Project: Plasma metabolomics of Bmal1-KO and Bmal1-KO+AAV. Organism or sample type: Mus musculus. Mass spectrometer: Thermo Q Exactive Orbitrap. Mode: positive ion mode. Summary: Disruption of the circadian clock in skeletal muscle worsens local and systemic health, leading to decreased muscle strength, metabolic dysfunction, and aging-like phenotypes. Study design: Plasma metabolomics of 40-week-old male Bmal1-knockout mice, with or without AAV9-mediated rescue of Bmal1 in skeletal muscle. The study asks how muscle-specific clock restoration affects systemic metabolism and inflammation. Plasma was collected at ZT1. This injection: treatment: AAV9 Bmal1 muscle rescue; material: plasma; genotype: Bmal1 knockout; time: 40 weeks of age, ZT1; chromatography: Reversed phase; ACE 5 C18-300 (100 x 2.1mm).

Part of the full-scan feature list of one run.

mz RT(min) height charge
81.521 10.41 3.1e5 -
171.137 10.43 7.2e5 1
193.120 10.43 1.7e5 1
143.997 10.45 1.2e5 -
81.521 10.48 3.1e5 -
130.050 10.50 1.3e5 -
81.521 10.50 2.7e5 -
288.216 10.53 1.8e5 1
202.143 10.55 1.2e5 -
193.120 10.57 1.2e5 -
237.147 10.58 1.1e5 1
310.200 10.59 3.1e5 1
156.042 10.62 4.2e5 -
217.143 10.62 2.8e5 1
199.132 10.62 1.8e5 1
224.127 10.66 2.3e5 1
229.143 10.66 2.0e5 1
211.132 10.67 1.2e5 1
81.521 10.68 3.6e5 -
299.109 10.68 7.0e5 1
277.127 10.68 5.2e5 1
123.080 10.68 2.8e5 -
203.091 10.68 1.9e5 1
322.185 10.68 1.4e5 1
181.122 10.68 1.4e5 1
167.143 10.68 1.1e5 1
213.148 10.69 7.9e5 1
122.547 10.69 7.9e5 -
248.167 10.69 2.3e5 1
253.141 10.69 2.0e5 1
95.044 10.69 1.9e5 -
231.158 10.69 1.9e5 1
248.185 10.69 1.7e5 -
227.200 10.69 1.4e5 1
195.137 10.69 1.2e5 1
267.192 10.69 1.2e5 1
345.205 10.70 1.8e5 1
155.106 10.70 6.0e5 1
226.143 10.71 1.5e5 1
81.521 10.72 3.1e5 -
91.028 10.72 1.2e5 -
244.190 10.72 7.4e5 1
226.179 10.72 5.4e5 1
266.172 10.72 2.2e5 1
172.075 10.74 2.9e5 -
167.012 10.75 4.9e5 -
81.521 10.75 3.8e5 -
189.078 10.75 1.5e5 -
223.169 10.76 1.9e5 1
241.179 10.76 1.2e5 1
373.273 10.78 1.0e5 1
131.049 10.81 1.9e5 1
149.059 10.81 2.7e5 1
227.163 10.82 2.2e5 1
230.174 10.82 1.2e5 1
254.627 10.82 1.3e5 2
81.521 10.83 2.8e5 -
237.086 10.85 1.6e5 -
81.521 10.87 3.0e5 -
94.546 10.87 1.7e5 -
167.070 10.88 4.7e5 1
239.088 10.88 1.1e5 -
199.180 10.89 1.3e5 1
130.050 10.92 3.0e5 1
201.148 10.93 3.7e5 1
248.131 10.93 1.6e5 1
224.127 10.94 5.2e5 1
81.521 10.95 3.3e5 -
211.096 10.96 9.4e5 1
193.085 10.96 1.1e5 1
218.153 10.96 1.3e5 1
268.224 10.98 1.1e5 1
81.521 10.99 3.5e5 -
109.065 10.99 1.1e5 -
228.159 11.00 1.3e5 1
202.216 11.01 2.5e5 1
199.132 11.01 1.3e5 1
237.123 11.03 1.6e5 1
201.148 11.04 1.3e5 1
81.521 11.05 3.2e5 -
112.076 11.08 5.1e5 1
254.135 11.08 3.6e5 1
158.081 11.08 3.3e5 1
86.097 11.08 4.0e5 1
135.560 11.08 2.2e5 -
276.117 11.08 1.8e5 1
126.555 11.08 1.6e5 -
147.068 11.08 1.3e5 -
373.273 11.08 1.2e5 1
123.040 11.08 1.1e5 -
261.109 11.12 1.9e5 1
81.521 11.12 3.0e5 -
331.247 11.12 4.0e5 1
295.226 11.12 2.9e5 1
353.229 11.12 1.1e5 1
269.210 11.15 1.5e5 1
346.167 11.15 5.5e5 1
81.521 11.15 3.3e5 -
512.334 11.15 1.8e5 1
167.143 11.16 1.3e5 1
